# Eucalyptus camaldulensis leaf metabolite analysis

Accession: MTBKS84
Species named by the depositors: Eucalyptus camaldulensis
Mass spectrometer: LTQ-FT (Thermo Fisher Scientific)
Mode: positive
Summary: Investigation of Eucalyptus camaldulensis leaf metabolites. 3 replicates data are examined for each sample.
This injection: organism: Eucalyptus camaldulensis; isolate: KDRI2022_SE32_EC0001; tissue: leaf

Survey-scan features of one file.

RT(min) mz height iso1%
33.52 329.152 1.5e4 -
33.52 521.156 1.5e4 -
33.52 625.277 1.4e4 -
33.52 329.156 1.3e4 -
33.52 461.202 1.3e4 -
33.52 329.163 1.1e4 -
33.56 311.149 7.6e4 13
33.56 411.163 7.3e4 -
33.56 455.190 2.2e4 -
33.56 979.346 2.1e4 -
33.56 659.095 2.0e4 -
33.56 436.255 1.5e4 -
33.56 681.278 1.2e4 -
33.56 411.151 1.1e4 -
33.58 428.248 3.4e4 -
33.58 563.232 2.8e4 -
33.58 831.367 1.1e4 -
33.61 380.033 5.9e4 18
33.61 476.213 5.1e4 29
33.61 355.173 4.5e4 -
33.61 450.234 2.4e4 -
33.61 350.218 1.9e4 -
33.61 481.135 1.1e4 -
33.65 931.381 3.8e4 -
33.65 926.425 3.7e4 -
33.65 503.192 2.5e4 -
33.65 311.995 2.0e4 -
33.65 457.075 1.5e4 -
33.65 497.200 1.4e4 -
33.65 475.218 1.1e4 -
33.67 556.274 6.1e4 29
33.67 481.168 5.0e4 23
33.67 473.236 3.2e4 -
33.67 393.105 2.0e4 -
33.67 428.237 1.9e4 -
33.67 499.218 1.8e4 -
33.67 435.080 1.8e4 -
33.67 353.124 1.8e4 -
33.67 540.613 1.4e4 -
33.67 433.192 1.4e4 -
33.67 359.745 1.1e4 -
33.70 534.302 1.3e4 -
33.70 534.272 1.1e4 -
33.70 435.099 1.1e4 -
33.72 388.150 3.3e4 -
33.74 667.299 3.2e4 36
33.74 394.119 2.2e4 -
33.74 249.206 1.3e4 -
33.74 671.189 1.3e4 -
33.77 671.220 5.4e4 23
33.77 539.284 5.0e4 31
33.77 534.328 2.8e4 -
33.77 693.203 1.7e4 -
33.79 422.239 4.8e4 -
33.79 377.042 3.7e4 17
33.79 341.094 2.7e4 -
33.79 378.031 2.3e4 -
33.79 499.291 2.1e4 -
33.79 585.125 1.5e4 -
33.79 688.246 1.3e4 -
33.79 578.200 1.2e4 -
33.79 427.181 1.2e4 -
33.83 399.118 6.5e4 13
33.83 1143.341 4.0e4 -
33.83 543.172 3.8e4 -
33.83 580.156 2.6e4 -
33.83 578.186 2.4e4 -
33.83 535.216 1.8e4 -
33.83 551.141 1.7e4 -
33.83 1169.460 1.4e4 -
33.83 645.135 1.3e4 -
33.86 1138.386 3.8e4 63
33.86 373.213 3.1e4 -
33.86 561.183 1.9e4 -
33.86 269.138 1.1e4 -
33.88 453.159 1.5e4 -
33.88 1008.394 1.4e4 -
33.88 395.194 1.4e4 -
33.91 523.218 5.0e4 45
33.91 588.229 3.3e4 -
33.91 545.200 2.1e4 -
33.91 448.204 1.4e4 -
33.94 659.305 4.4e4 -
33.94 431.192 2.9e4 -
33.94 502.229 2.6e4 -
33.94 810.372 1.9e4 96
33.94 609.272 1.9e4 -
33.94 610.212 1.6e4 -
33.94 497.200 1.5e4 -
33.94 843.456 1.4e4 -
33.94 553.263 1.3e4 -
33.94 475.218 1.2e4 -
33.96 385.176 4.9e4 17
33.96 547.237 3.6e4 -
33.96 508.276 2.9e4 -
33.96 791.348 2.7e4 -
33.96 448.195 2.7e4 -
33.96 491.250 2.6e4 -
33.96 660.215 2.4e4 -
33.96 543.184 2.1e4 -
33.96 380.022 2.0e4 -
33.96 273.610 1.2e4 -
33.99 513.231 2.5e4 -
33.99 521.184 1.4e4 -
33.99 811.404 1.2e4 -
34.02 495.184 7.2e4 31
34.02 495.167 1.5e4 -
34.04 441.246 2.2e4 -
34.04 359.749 1.2e4 -
34.06 380.033 7.3e4 -
34.06 947.152 4.7e4 -
34.06 471.090 3.8e4 -
34.06 287.055 2.3e4 -
34.06 558.219 2.0e4 -
34.06 355.173 1.6e4 -
34.06 1071.362 1.4e4 -
34.09 501.270 1.7e4 -
34.11 811.921 1.2e4 -
34.11 477.231 1.1e4 -
34.14 448.218 7.5e4 16
34.14 431.192 3.3e4 -
34.14 269.139 1.1e4 -
34.17 441.210 1.5e4 -
34.19 563.234 6.8e4 -
34.19 585.216 4.9e4 -
34.19 470.166 3.6e4 -
34.19 475.121 2.7e4 -
34.19 511.188 2.5e4 -
34.22 506.224 5.6e4 -
34.22 511.161 3.6e4 30
34.22 453.140 2.2e4 -
34.22 489.197 1.9e4 -
34.22 563.212 1.5e4 -
34.25 516.208 4.9e4 -
34.25 579.242 3.0e4 -
34.25 271.188 2.3e4 -
34.25 499.179 2.1e4 -
34.25 574.287 2.0e4 -
34.25 469.354 1.9e4 -
34.25 311.149 1.2e4 -
34.27 521.164 4.1e4 -
34.27 557.261 2.6e4 -
34.30 547.237 2.7e4 -
34.30 810.402 2.2e4 -
34.30 476.213 1.9e4 -
34.34 659.183 7.4e4 21
34.34 481.169 7.2e4 -
34.34 681.165 6.6e4 -
34.34 676.210 4.2e4 39
34.34 539.284 3.4e4 -
34.34 459.187 2.5e4 -
34.34 534.328 2.1e4 -
34.34 501.231 2.1e4 -
34.34 521.202 1.8e4 -
34.34 652.225 1.8e4 -
34.38 659.126 1.2e4 -
34.38 659.153 1.2e4 -
34.45 549.253 2.1e4 -
34.45 553.263 1.2e4 -
34.48 441.246 6.9e4 -
34.48 436.291 4.4e4 -
34.48 1192.519 1.3e4 -
34.51 597.180 5.3e4 -
34.51 413.133 3.7e4 -
34.51 575.211 2.3e4 -
34.51 592.200 2.2e4 -
34.51 557.187 2.0e4 -
34.51 441.233 1.5e4 -
34.51 436.277 1.1e4 -
34.55 419.265 2.2e4 -
34.55 611.197 1.8e4 -
34.55 359.747 1.4e4 -
34.57 311.148 3.0e4 -
34.57 627.229 1.6e4 -
34.57 549.231 1.4e4 -
34.57 544.276 1.3e4 -
34.57 527.250 1.3e4 -
34.60 239.127 3.9e4 -
34.60 612.209 1.1e4 -
34.62 668.190 1.1e4 -
34.65 490.212 7.6e4 20
34.65 490.237 6.0e4 -
34.65 533.212 3.8e4 -
34.65 495.153 3.2e4 -
34.65 961.132 3.1e4 -
34.65 668.220 3.1e4 -
34.65 239.124 2.8e4 -
34.65 481.172 2.5e4 -
34.65 495.200 2.2e4 -
34.65 673.175 1.2e4 -
34.68 1082.467 7.5e4 -
34.68 1027.403 6.4e4 -
34.68 549.161 6.1e4 -
34.68 962.426 5.9e4 -
34.68 1087.424 5.3e4 -
34.68 967.318 5.2e4 55
34.68 1081.478 2.9e4 -
34.68 551.305 2.9e4 35
34.68 522.187 2.9e4 -
34.68 311.142 2.8e4 -
